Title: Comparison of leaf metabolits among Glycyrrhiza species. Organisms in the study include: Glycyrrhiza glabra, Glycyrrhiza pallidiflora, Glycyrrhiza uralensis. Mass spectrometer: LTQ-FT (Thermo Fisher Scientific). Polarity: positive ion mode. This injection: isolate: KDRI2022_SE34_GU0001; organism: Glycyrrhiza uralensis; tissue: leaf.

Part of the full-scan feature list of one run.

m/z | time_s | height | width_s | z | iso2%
374.145 | 1382 | 2.3e4 | 11 | - | -
727.173 | 1382 | 2.2e4 | 12 | 1 | -
735.212 | 1382 | 1.9e4 | 10 | - | -
1125.686 | 1382 | 1.8e4 | 66 | - | -
380.032 | 1384 | 5.3e4 | 17 | - | -
379.100 | 1384 | 5.0e4 | 11 | - | -
441.071 | 1384 | 4.1e4 | 11 | - | -
377.042 | 1384 | 3.4e4 | 30 | - | -
765.186 | 1384 | 3.1e4 | 14 | 1 | -
797.183 | 1384 | 2.9e4 | 10 | - | -
627.168 | 1384 | 2.6e4 | 9 | - | -
239.063 | 1384 | 1.8e4 | 11 | - | -
649.138 | 1385 | 5.4e4 | 13 | 1 | -
627.129 | 1385 | 4.7e4 | 10 | 1 | -
1005.249 | 1385 | 3.7e4 | 9 | 1 | -
313.578 | 1385 | 1.7e4 | 10 | - | -
439.217 | 1387 | 2.4e4 | 8 | - | -
456.244 | 1389 | 2.9e4 | 8 | - | -
350.093 | 1389 | 2.6e4 | 8 | - | -
235.181 | 1390 | 9.3e4 | 12 | - | -
376.160 | 1390 | 1.7e4 | 6 | - | -
579.150 | 1392 | 8.5e4 | 21 | 1 | -
381.116 | 1392 | 2.4e4 | 12 | - | -
346.080 | 1392 | 1.9e4 | 6 | - | -
707.216 | 1392 | 1.7e4 | 10 | - | -
439.218 | 1393 | 6.0e4 | 5 | - | -
419.153 | 1393 | 5.0e4 | 10 | 1 | -
380.032 | 1393 | 4.3e4 | 5 | - | -
414.197 | 1393 | 3.2e4 | 8 | - | -
702.261 | 1393 | 1.8e4 | 10 | - | -
345.138 | 1397 | 9.3e4 | 10 | 1 | -
344.126 | 1397 | 8.0e4 | 16 | 1 | -
349.081 | 1397 | 7.9e4 | 16 | 1 | -
349.086 | 1397 | 6.3e4 | 14 | - | -
691.156 | 1397 | 5.8e4 | 10 | 1 | -
346.081 | 1397 | 4.4e4 | 7 | 2 | -
1017.256 | 1397 | 4.0e4 | 8 | 1 | 14
935.382 | 1397 | 3.7e4 | 14 | 1 | -
675.160 | 1397 | 3.2e4 | 8 | 1 | -
697.172 | 1397 | 3.0e4 | 11 | 1 | -
670.205 | 1397 | 2.1e4 | 10 | 1 | -
469.354 | 1397 | 2.0e4 | 70 | - | -
509.131 | 1399 | 4.2e4 | 8 | 2 | -
411.060 | 1399 | 2.4e4 | 14 | - | -
672.181 | 1399 | 2.3e4 | 7 | 2 | -
439.157 | 1403 | 3.7e4 | 6 | - | -
782.345 | 1403 | 2.3e4 | 14 | 1 | -
940.309 | 1403 | 2.2e4 | 12 | - | -
542.169 | 1404 | 6.4e4 | 9 | 1 | -
439.204 | 1404 | 2.7e4 | 10 | - | -
456.230 | 1404 | 2.2e4 | 8 | - | -
439.213 | 1404 | 2.0e4 | 10 | - | -
461.185 | 1404 | 1.9e4 | 8 | - | -
945.265 | 1404 | 1.8e4 | 10 | 1 | -
843.221 | 1404 | 1.8e4 | 13 | - | -
597.158 | 1408 | 3.3e4 | 13 | 1 | -
439.158 | 1410 | 7.9e4 | 11 | 1 | -
309.998 | 1410 | 4.0e4 | 25 | 1 | 37
409.074 | 1410 | 3.3e4 | 7 | - | -
434.202 | 1410 | 2.8e4 | 15 | - | -
271.188 | 1410 | 2.1e4 | 13 | - | -
528.121 | 1410 | 1.8e4 | 7 | - | -
404.119 | 1412 | 3.4e4 | 7 | - | -
409.074 | 1413 | 6.2e4 | 4 | 1 | -
387.092 | 1413 | 3.5e4 | 14 | - | -
335.060 | 1413 | 2.4e4 | 5 | 2 | -
528.103 | 1413 | 1.8e4 | 19 | - | -
633.143 | 1415 | 8.4e4 | 11 | 1 | -
611.136 | 1415 | 5.4e4 | 11 | 1 | -
329.157 | 1415 | 2.4e4 | 6 | - | -
443.095 | 1415 | 1.9e4 | 7 | - | -
376.029 | 1416 | 4.6e4 | 752 | - | -
423.076 | 1416 | 3.0e4 | 10 | 2 | -
889.197 | 1416 | 2.2e4 | 17 | 1 | -
1019.229 | 1416 | 1.9e4 | 7 | - | -
378.026 | 1418 | 3.7e4 | 1030 | - | -
669.113 | 1418 | 2.5e4 | 19 | 1 | -
635.093 | 1418 | 2.0e4 | 17 | - | -
795.161 | 1418 | 2.0e4 | 15 | 1 | -
271.060 | 1418 | 1.9e4 | 11 | - | -
335.061 | 1418 | 1.8e4 | 6 | - | -
308.001 | 1420 | 5.9e4 | 46 | - | -
433.121 | 1420 | 2.5e4 | 10 | 1 | -
374.116 | 1420 | 2.4e4 | 6 | - | -
455.116 | 1422 | 7.8e4 | 14 | 1 | -
521.113 | 1422 | 3.1e4 | 7 | 2 | -
271.060 | 1422 | 1.8e4 | 8 | - | -
380.032 | 1423 | 6.7e4 | 20 | 1 | -
404.119 | 1423 | 6.1e4 | 18 | - | -
373.104 | 1423 | 5.4e4 | 14 | - | -
776.225 | 1423 | 4.4e4 | 10 | 1 | -
781.181 | 1423 | 3.9e4 | 13 | 1 | -
867.165 | 1423 | 3.1e4 | 21 | 1 | -
373.118 | 1423 | 2.9e4 | 8 | - | -
767.202 | 1423 | 2.8e4 | 12 | - | -
481.132 | 1423 | 2.7e4 | 9 | - | -
459.060 | 1423 | 2.0e4 | 17 | - | -
311.995 | 1423 | 1.7e4 | 47 | - | -
476.177 | 1425 | 3.6e4 | 12 | 1 | -
867.198 | 1425 | 3.1e4 | 23 | - | -
406.207 | 1427 | 5.0e4 | 7 | 1 | -
521.113 | 1427 | 2.7e4 | 8 | 2 | -
991.235 | 1427 | 1.9e4 | 17 | - | -
745.219 | 1427 | 1.8e4 | 10 | - | -
420.185 | 1429 | 4.2e4 | 6 | - | -
373.110 | 1429 | 2.6e4 | 14 | - | -
977.255 | 1429 | 2.4e4 | 11 | 1 | -
379.062 | 1429 | 2.0e4 | 9 | - | -
815.202 | 1429 | 1.7e4 | 13 | 1 | -
986.279 | 1429 | 1.7e4 | 18 | - | -
411.163 | 1431 | 6.2e4 | 11 | - | -
757.181 | 1433 | 2.7e4 | 11 | - | -
757.205 | 1433 | 2.4e4 | 9 | 1 | -
357.082 | 1433 | 2.3e4 | 9 | - | -
421.189 | 1433 | 2.0e4 | 10 | - | -
1155.278 | 1434 | 3.0e4 | 25 | 1 | 26
779.202 | 1434 | 3.0e4 | 12 | - | -
565.134 | 1434 | 1.9e4 | 22 | 1 | -
236.184 | 1434 | 1.9e4 | 84 | - | -
822.342 | 1434 | 1.7e4 | 9 | - | -
1007.302 | 1436 | 5.2e4 | 10 | 1 | -
1002.347 | 1436 | 5.1e4 | 10 | 1 | -
420.175 | 1436 | 4.4e4 | 10 | - | -
291.583 | 1436 | 3.5e4 | 24 | 2 | -
291.577 | 1436 | 3.1e4 | 12 | - | -
425.130 | 1436 | 2.2e4 | 10 | - | -
776.262 | 1436 | 2.0e4 | 9 | - | -
781.217 | 1436 | 1.9e4 | 10 | - | -
403.161 | 1436 | 1.8e4 | 10 | - | -
583.157 | 1438 | 8.3e4 | 22 | 1 | -
611.161 | 1438 | 5.7e4 | 12 | - | -
605.139 | 1438 | 3.1e4 | 18 | 1 | -
600.193 | 1438 | 2.1e4 | 26 | 1 | -
633.143 | 1438 | 2.1e4 | 10 | - | -
1101.697 | 1438 | 1.9e4 | 44 | - | -
1182.352 | 1438 | 1.9e4 | 18 | 1 | -
605.124 | 1439 | 5.5e4 | 22 | 1 | -
1187.308 | 1439 | 3.6e4 | 16 | 1 | 28
291.586 | 1439 | 1.7e4 | 24 | 2 | -
961.224 | 1441 | 3.9e4 | 16 | 1 | 17
379.039 | 1441 | 2.8e4 | 34 | - | -
956.269 | 1441 | 2.7e4 | 16 | - | -
357.082 | 1441 | 2.6e4 | 20 | - | -
659.253 | 1441 | 1.9e4 | 10 | - | -
654.297 | 1441 | 1.7e4 | 12 | 1 | -
379.064 | 1443 | 7.2e4 | 18 | - | -
308.001 | 1443 | 5.5e4 | 18 | - | -
439.218 | 1443 | 4.9e4 | 11 | - | -
372.128 | 1443 | 1.8e4 | 7 | - | -
461.200 | 1445 | 3.3e4 | 9 | - | -
456.244 | 1445 | 3.2e4 | 9 | - | -
733.160 | 1445 | 2.0e4 | 9 | - | -
959.244 | 1445 | 1.8e4 | 11 | - | -
647.161 | 1445 | 1.7e4 | 17 | - | -
355.103 | 1449 | 7.9e4 | 14 | - | -
645.182 | 1449 | 5.9e4 | 11 | 1 | -
291.080 | 1449 | 3.7e4 | 16 | 1 | -
356.569 | 1449 | 3.6e4 | 8 | - | -
372.129 | 1449 | 2.6e4 | 9 | - | -
1089.234 | 1451 | 2.9e4 | 9 | 1 | -
271.188 | 1451 | 2.6e4 | 37 | 1 | -
291.084 | 1451 | 2.5e4 | 15 | - | -
235.180 | 1452 | 9.6e4 | 19 | - | -
735.103 | 1452 | 6.5e4 | 14 | 1 | 10
732.131 | 1452 | 3.7e4 | 12 | 2 | -
409.111 | 1452 | 3.1e4 | 7 | 1 | -
1447.287 | 1452 | 2.9e4 | 10 | 1 | -
396.568 | 1452 | 2.5e4 | 14 | - | -
521.095 | 1452 | 2.5e4 | 9 | - | -
713.100 | 1452 | 2.2e4 | 10 | - | -
404.155 | 1452 | 2.0e4 | 7 | - | -
356.579 | 1454 | 7.7e4 | 15 | - | -
356.569 | 1454 | 7.3e4 | 12 | 2 | -
291.087 | 1454 | 6.3e4 | 8 | - | -
735.126 | 1454 | 5.5e4 | 14 | 1 | -
1425.304 | 1454 | 5.3e4 | 10 | 1 | 26
237.715 | 1454 | 2.9e4 | 14 | - | -
356.583 | 1454 | 2.9e4 | 12 | 2 | -
237.723 | 1454 | 1.8e4 | 10 | - | -
406.206 | 1456 | 2.8e4 | 8 | - | -
621.179 | 1456 | 1.8e4 | 15 | - | -
1091.215 | 1457 | 2.2e4 | 13 | 1 | -
616.224 | 1457 | 2.1e4 | 13 | 1 | -
554.093 | 1459 | 1.9e4 | 11 | - | -
351.105 | 1460 | 3.3e4 | 9 | - | -
287.110 | 1460 | 3.2e4 | 11 | - | -
412.166 | 1460 | 2.4e4 | 5 | - | -
659.150 | 1460 | 2.0e4 | 10 | - | -
346.150 | 1460 | 2.0e4 | 11 | - | -
643.185 | 1460 | 1.9e4 | 8 | - | -
411.151 | 1462 | 3.2e4 | 10 | - | -
767.238 | 1462 | 3.0e4 | 8 | - | -
867.215 | 1462 | 3.0e4 | 20 | 1 | -
406.196 | 1462 | 2.5e4 | 12 | - | -
786.341 | 1462 | 2.2e4 | 10 | - | -
469.354 | 1462 | 1.9e4 | 22 | - | -
308.001 | 1463 | 5.6e4 | 30 | - | -
367.196 | 1463 | 2.0e4 | 5 | - | -
279.170 | 1463 | 1.7e4 | 7 | - | -
389.178 | 1467 | 8.0e4 | 11 | 1 | -
745.253 | 1467 | 4.8e4 | 9 | 1 | -
367.196 | 1467 | 4.6e4 | 8 | - | -
377.042 | 1467 | 3.6e4 | 15 | - | -
740.298 | 1467 | 3.2e4 | 9 | - | -
733.386 | 1467 | 3.1e4 | 8 | - | -
755.369 | 1467 | 2.7e4 | 8 | 1 | -
730.184 | 1467 | 2.1e4 | 16 | - | -
384.213 | 1467 | 1.7e4 | 11 | - | -
349.089 | 1467 | 1.7e4 | 9 | - | -
374.108 | 1469 | 6.9e4 | 21 | 1 | -
379.064 | 1469 | 6.7e4 | 19 | 1 | -
422.196 | 1471 | 5.7e4 | 10 | 1 | -
757.181 | 1473 | 5.9e4 | 10 | 1 | -
757.205 | 1473 | 4.6e4 | 12 | 1 | -
595.144 | 1473 | 4.1e4 | 23 | 1 | -
779.186 | 1473 | 2.2e4 | 10 | - | -
779.162 | 1473 | 1.8e4 | 10 | 1 | -
311.995 | 1473 | 1.7e4 | 8 | - | -
235.181 | 1475 | 8.0e4 | 8 | - | -
374.144 | 1475 | 4.1e4 | 8 | - | -
271.188 | 1475 | 2.6e4 | 23 | - | -
612.193 | 1481 | 9.6e4 | 11 | 1 | -
617.148 | 1481 | 8.7e4 | 11 | 1 | -
379.039 | 1483 | 2.8e4 | 14 | 1 | 45
379.096 | 1483 | 2.3e4 | 12 | - | -
371.097 | 1483 | 1.7e4 | 9 | - | -
633.143 | 1485 | 5.4e4 | 10 | 1 | -
735.212 | 1485 | 4.3e4 | 10 | 1 | -
374.135 | 1485 | 3.9e4 | 14 | 1 | -
730.256 | 1485 | 3.9e4 | 9 | 1 | -
379.090 | 1485 | 3.0e4 | 14 | - | -
743.168 | 1485 | 2.5e4 | 12 | - | -
515.210 | 1485 | 1.9e4 | 10 | - | -
611.136 | 1485 | 1.8e4 | 10 | - | -
965.393 | 1485 | 1.7e4 | 10 | - | -
680.231 | 1485 | 1.7e4 | 10 | - | -
380.032 | 1486 | 5.1e4 | 10 | 1 | -
1124.683 | 1486 | 4.5e4 | 189 | 1 | -
411.162 | 1486 | 2.2e4 | 9 | - | -
510.255 | 1486 | 2.1e4 | 9 | - | -
641.172 | 1486 | 1.7e4 | 10 | - | -
309.998 | 1488 | 5.0e4 | 109 | 1 | -
685.186 | 1488 | 2.2e4 | 12 | - | -
469.354 | 1488 | 2.1e4 | 36 | - | -
713.157 | 1489 | 8.9e4 | 13 | 1 | -
810.400 | 1489 | 3.4e4 | 175 | - | -
411.199 | 1489 | 2.8e4 | 10 | - | -
406.244 | 1489 | 2.4e4 | 7 | - | -
713.143 | 1491 | 1.9e4 | 11 | - | -
563.155 | 1491 | 1.7e4 | 14 | - | -
406.207 | 1492 | 3.5e4 | 10 | - | -
393.079 | 1492 | 3.4e4 | 19 | 1 | -
735.139 | 1492 | 2.1e4 | 11 | 1 | -
371.098 | 1492 | 1.8e4 | 11 | - | -
388.124 | 1494 | 2.9e4 | 22 | - | -
635.160 | 1494 | 2.1e4 | 13 | - | -
422.196 | 1495 | 3.0e4 | 4 | - | -
324.119 | 1495 | 3.0e4 | 19 | - | -
329.075 | 1496 | 6.1e4 | 21 | 1 | -
307.090 | 1496 | 2.3e4 | 24 | - | -
422.196 | 1498 | 7.0e4 | 7 | 1 | -
307.086 | 1498 | 3.0e4 | 31 | - | -
271.189 | 1498 | 1.9e4 | 8 | - | -
579.150 | 1499 | 2.9e4 | 16 | 1 | 45
542.169 | 1499 | 2.0e4 | 8 | - | -
535.202 | 1499 | 1.8e4 | 8 | - | -
271.188 | 1501 | 2.5e4 | 31 | - | -
578.227 | 1502 | 6.9e4 | 18 | - | -
329.157 | 1502 | 2.7e4 | 9 | - | -
589.153 | 1502 | 2.6e4 | 11 | - | -
813.210 | 1502 | 2.3e4 | 9 | 1 | -
380.032 | 1503 | 5.9e4 | 23 | 1 | -
567.171 | 1503 | 3.9e4 | 16 | 1 | -
787.230 | 1505 | 4.4e4 | 9 | 1 | -
377.042 | 1505 | 4.1e4 | 40 | 1 | 75
407.211 | 1505 | 3.0e4 | 6 | - | -
579.230 | 1506 | 2.2e4 | 16 | - | -
681.167 | 1508 | 2.4e4 | 25 | 1 | -
473.133 | 1508 | 2.4e4 | 11 | - | -
205.578 | 1508 | 2.3e4 | 7 | - | -
420.180 | 1509 | 7.5e4 | 18 | - | -
717.249 | 1509 | 5.8e4 | 13 | 1 | -
712.293 | 1509 | 4.7e4 | 13 | 1 | -
297.575 | 1509 | 4.5e4 | 11 | 2 | -
511.147 | 1509 | 2.6e4 | 10 | 2 | -
358.087 | 1509 | 1.7e4 | 7 | - | -
815.302 | 1511 | 5.8e4 | 10 | 1 | -
298.078 | 1511 | 4.2e4 | 6 | - | -
799.322 | 1511 | 3.3e4 | 8 | 1 | -
799.295 | 1511 | 3.2e4 | 8 | 1 | -
1021.287 | 1511 | 2.9e4 | 11 | 1 | -
794.340 | 1511 | 2.4e4 | 11 | 1 | -
408.154 | 1511 | 2.3e4 | 10 | - | -
227.124 | 1511 | 2.2e4 | 10 | - | -
227.126 | 1511 | 2.1e4 | 8 | - | -
1204.443 | 1511 | 1.8e4 | 14 | - | -
406.196 | 1512 | 8.4e4 | 13 | 1 | -
227.128 | 1512 | 5.8e4 | 8 | - | -
298.078 | 1512 | 5.3e4 | 15 | - | -
389.181 | 1512 | 4.3e4 | 10 | 1 | -
298.084 | 1512 | 4.2e4 | 13 | - | -
923.235 | 1512 | 3.9e4 | 14 | - | -
777.355 | 1512 | 2.9e4 | 8 | 1 | -
1005.256 | 1512 | 2.5e4 | 10 | 1 | -
1005.297 | 1512 | 2.1e4 | 8 | - | -
794.367 | 1512 | 2.1e4 | 11 | 1 | -
997.456 | 1512 | 2.0e4 | 11 | 1 | -
297.589 | 1512 | 2.0e4 | 11 | - | -
602.241 | 1512 | 1.9e4 | 7 | - | -
205.580 | 1512 | 1.9e4 | 11 | - | -
297.577 | 1513 | 9.3e4 | 10 | 2 | -
297.583 | 1513 | 9.2e4 | 10 | 2 | -
617.123 | 1513 | 5.4e4 | 14 | 1 | -
308.001 | 1513 | 5.2e4 | 40 | - | -
617.138 | 1513 | 5.1e4 | 14 | 1 | -
577.156 | 1513 | 4.7e4 | 11 | 1 | -
297.581 | 1513 | 4.0e4 | 13 | - | -
297.586 | 1513 | 3.7e4 | 13 | - | -
297.573 | 1513 | 3.6e4 | 10 | 2 | -
358.087 | 1513 | 3.2e4 | 8 | 2 | -
205.578 | 1513 | 2.0e4 | 10 | - | -
641.172 | 1513 | 2.0e4 | 14 | - | -
559.145 | 1513 | 1.8e4 | 11 | - | -
308.574 | 1513 | 1.7e4 | 15 | - | -
911.723 | 1513 | 1.7e4 | 7 | - | -
614.140 | 1515 | 5.7e4 | 11 | 2 | -
388.124 | 1515 | 2.5e4 | 13 | - | -
761.251 | 1516 | 6.9e4 | 10 | 1 | -
987.239 | 1516 | 2.3e4 | 13 | - | -
924.237 | 1516 | 2.1e4 | 14 | - | -
457.113 | 1516 | 1.7e4 | 10 | - | -
783.233 | 1516 | 1.7e4 | 10 | - | -
788.392 | 1518 | 4.5e4 | 8 | 1 | -
793.348 | 1518 | 4.1e4 | 10 | - | -
508.152 | 1518 | 2.8e4 | 9 | - | -
393.079 | 1518 | 2.0e4 | 10 | - | -
351.105 | 1518 | 1.8e4 | 14 | - | -
383.191 | 1519 | 4.4e4 | 7 | - | -
999.334 | 1520 | 8.1e4 | 7 | 1 | 16
491.213 | 1520 | 4.2e4 | 10 | 1 | -
706.304 | 1520 | 4.1e4 | 9 | - | -
513.195 | 1520 | 3.6e4 | 10 | - | -
711.259 | 1520 | 3.4e4 | 9 | 1 | -
346.150 | 1520 | 2.9e4 | 10 | - | -
699.244 | 1520 | 2.4e4 | 6 | - | -
813.210 | 1520 | 2.2e4 | 9 | - | -
409.074 | 1520 | 2.1e4 | 7 | - | -
991.465 | 1520 | 2.1e4 | 9 | - | -
771.366 | 1520 | 2.0e4 | 10 | - | -
400.207 | 1522 | 8.7e4 | 10 | 1 | -
770.309 | 1522 | 8.0e4 | 10 | 1 | -
775.264 | 1522 | 8.0e4 | 10 | 1 | -
400.214 | 1522 | 6.6e4 | 10 | 1 | -
765.376 | 1522 | 6.6e4 | 8 | 1 | -
405.162 | 1522 | 6.1e4 | 10 | 1 | -
383.191 | 1522 | 6.0e4 | 7 | - | -
380.032 | 1522 | 5.4e4 | 14 | 1 | -
782.362 | 1522 | 5.0e4 | 8 | 1 | -
787.317 | 1522 | 4.6e4 | 7 | 1 | -
508.239 | 1522 | 4.2e4 | 10 | 1 | -
307.093 | 1522 | 4.1e4 | 8 | 1 | -
393.079 | 1522 | 4.0e4 | 9 | - | -
782.389 | 1522 | 3.8e4 | 8 | 1 | -
467.144 | 1522 | 2.8e4 | 12 | - | -
733.290 | 1522 | 2.7e4 | 9 | - | -
787.343 | 1522 | 2.7e4 | 7 | 1 | -
409.183 | 1522 | 2.4e4 | 10 | - | -
404.228 | 1522 | 1.7e4 | 7 | - | -
791.259 | 1523 | 3.1e4 | 12 | 1 | -
609.182 | 1523 | 2.7e4 | 9 | 1 | -
371.097 | 1523 | 2.6e4 | 10 | - | -
786.304 | 1525 | 2.6e4 | 12 | - | -
252.099 | 1525 | 2.1e4 | 7 | - | -
387.092 | 1525 | 1.8e4 | 13 | - | -
388.124 | 1526 | 5.1e4 | 13 | - | -
409.074 | 1529 | 4.0e4 | 21 | 1 | -
404.119 | 1531 | 3.2e4 | 19 | - | -
582.165 | 1531 | 2.1e4 | 15 | - | -
581.171 | 1531 | 1.8e4 | 20 | - | -
379.039 | 1532 | 2.6e4 | 17 | - | -
351.079 | 1532 | 2.4e4 | 6 | 2 | -
665.103 | 1533 | 2.8e4 | 14 | - | -
290.578 | 1535 | 3.0e4 | 17 | 2 | -
315.142 | 1535 | 1.8e4 | 12 | - | -
290.575 | 1536 | 6.3e4 | 17 | - | -
290.569 | 1536 | 5.8e4 | 12 | - | -
603.108 | 1536 | 4.8e4 | 14 | 1 | -
1161.294 | 1536 | 4.5e4 | 14 | 1 | 27
1183.276 | 1536 | 4.1e4 | 14 | 1 | 22
236.184 | 1536 | 2.0e4 | 45 | - | -
308.001 | 1538 | 4.8e4 | 23 | - | -
600.124 | 1538 | 3.3e4 | 14 | 2 | -
603.123 | 1538 | 2.9e4 | 15 | - | -
811.402 | 1538 | 1.7e4 | 55 | - | -
377.042 | 1539 | 2.8e4 | 8 | - | -
409.111 | 1539 | 2.1e4 | 8 | 1 | -
464.177 | 1541 | 2.6e4 | 11 | - | -
380.032 | 1543 | 5.9e4 | 14 | 1 | 9
469.132 | 1543 | 2.8e4 | 10 | 1 | -
404.119 | 1543 | 2.5e4 | 7 | - | -
